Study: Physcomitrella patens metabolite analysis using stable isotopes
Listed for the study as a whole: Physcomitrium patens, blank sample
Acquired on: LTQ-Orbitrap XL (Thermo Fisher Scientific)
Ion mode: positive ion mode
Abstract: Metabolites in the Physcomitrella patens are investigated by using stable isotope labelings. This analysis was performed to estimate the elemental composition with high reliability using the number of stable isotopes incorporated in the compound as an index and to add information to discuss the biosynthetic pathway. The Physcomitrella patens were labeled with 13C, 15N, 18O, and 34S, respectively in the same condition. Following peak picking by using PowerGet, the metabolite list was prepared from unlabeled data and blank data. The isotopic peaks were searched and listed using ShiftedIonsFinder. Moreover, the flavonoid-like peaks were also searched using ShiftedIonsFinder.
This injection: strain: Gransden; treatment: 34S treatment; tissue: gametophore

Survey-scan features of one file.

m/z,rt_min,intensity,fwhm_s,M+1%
184.189,23.22,5.9e6,10,5
401.341,23.22,1.7e6,9,21
761.351,23.24,2.3e6,9,42
395.191,23.27,1.2e7,9,18
377.181,23.30,3.4e6,9,17
1119.659,23.30,9.5e5,10,42
1116.659,23.34,6.6e6,9,34
1116.460,23.34,6.5e6,9,48
1116.859,23.34,6.2e6,9,29
1117.059,23.34,5.9e6,9,16
1116.260,23.34,5.8e6,9,80
1116.060,23.34,4.7e6,9,-
1115.861,23.34,3.7e6,9,-
1115.661,23.34,2.7e6,9,-
1115.461,23.34,1.9e6,9,-
1115.262,23.34,1.2e6,9,-
415.160,23.34,1.0e6,11,23
621.256,23.37,1.3e6,9,32
635.271,23.46,1.1e8,8,37
318.139,23.46,4.2e6,8,34
1102.253,23.46,9.9e5,6,44
182.190,23.48,2.1e7,5,1
182.190,23.53,4.2e7,8,0
651.266,23.53,1.4e7,9,36
183.194,23.53,5.7e6,11,6
399.350,23.53,1.1e6,8,27
172.133,23.59,1.3e6,9,-
473.202,23.69,8.4e6,9,23
207.138,23.69,6.2e6,9,14
225.149,23.69,2.6e6,9,14
455.191,23.69,1.1e6,9,22
490.229,23.72,4.0e6,9,24
1107.466,23.72,2.5e6,10,68
635.271,23.78,6.0e7,30,37
172.133,23.78,4.9e6,14,10
409.207,23.78,2.4e6,28,19
391.196,23.78,2.2e6,12,19
430.244,23.78,9.8e5,9,21
241.204,23.86,2.1e6,8,26
1269.536,23.95,1.5e6,21,80
388.160,24.11,2.7e6,9,17
1116.659,24.31,3.2e6,11,35
1116.859,24.31,2.9e6,12,19
1116.460,24.31,2.8e6,12,51
1117.059,24.31,2.5e6,12,18
1116.260,24.31,2.4e6,12,90
1116.060,24.31,2.0e6,12,-
1115.861,24.31,1.7e6,11,-
1115.661,24.31,1.1e6,11,-
450.187,24.39,2.1e7,9,23
899.367,24.39,2.2e6,7,47
461.238,24.55,2.0e6,7,27
561.302,24.67,1.0e6,12,28
318.139,24.73,3.0e6,15,32
428.228,24.79,1.3e6,10,25
652.298,24.79,9.5e5,21,34
309.108,24.85,2.0e6,10,15
943.372,24.85,9.3e5,10,53
635.271,24.89,7.6e7,28,38
1269.536,24.89,3.7e6,19,69
621.256,25.02,1.2e6,23,34
422.670,25.08,1.5e6,9,44
423.668,25.08,1.4e6,9,40
732.324,25.23,2.5e6,7,38
418.244,25.29,9.3e5,10,21
557.259,25.36,1.8e6,10,28
457.207,25.40,1.0e7,14,25
191.143,25.46,3.6e6,10,15
439.196,25.46,1.6e6,10,23
474.234,25.46,1.5e6,14,22
539.249,25.60,1.4e6,12,25
409.207,25.67,1.3e7,10,20
353.144,25.67,9.1e6,10,15
426.233,25.67,4.3e6,10,21
335.134,25.67,2.3e6,10,15
651.266,25.74,2.7e6,10,36
459.223,25.84,3.1e6,10,24
476.249,25.84,1.7e6,10,24
441.212,25.84,1.6e6,10,24
354.155,25.88,9.8e5,10,18
539.249,26.12,3.9e6,10,30
163.133,26.39,2.0e6,11,8
539.249,26.45,3.4e6,11,29
651.266,26.48,3.2e6,9,36
541.264,26.50,1.2e6,9,31
557.259,26.54,1.6e6,11,30
623.271,26.71,7.3e6,11,34
197.117,26.76,1.2e6,12,12
636.275,26.82,1.5e6,60,21
635.271,26.95,4.7e6,58,-
633.256,27.09,1.1e6,11,34
207.159,27.13,2.1e6,13,11
224.186,27.13,1.0e6,13,12
177.149,28.50,1.3e6,6,10
442.228,28.54,2.3e7,13,20
849.396,28.54,1.1e7,11,41
351.128,28.54,5.0e6,13,15
249.060,28.54,4.4e6,13,9
369.139,28.54,4.4e6,13,16
866.423,28.54,4.2e6,13,40
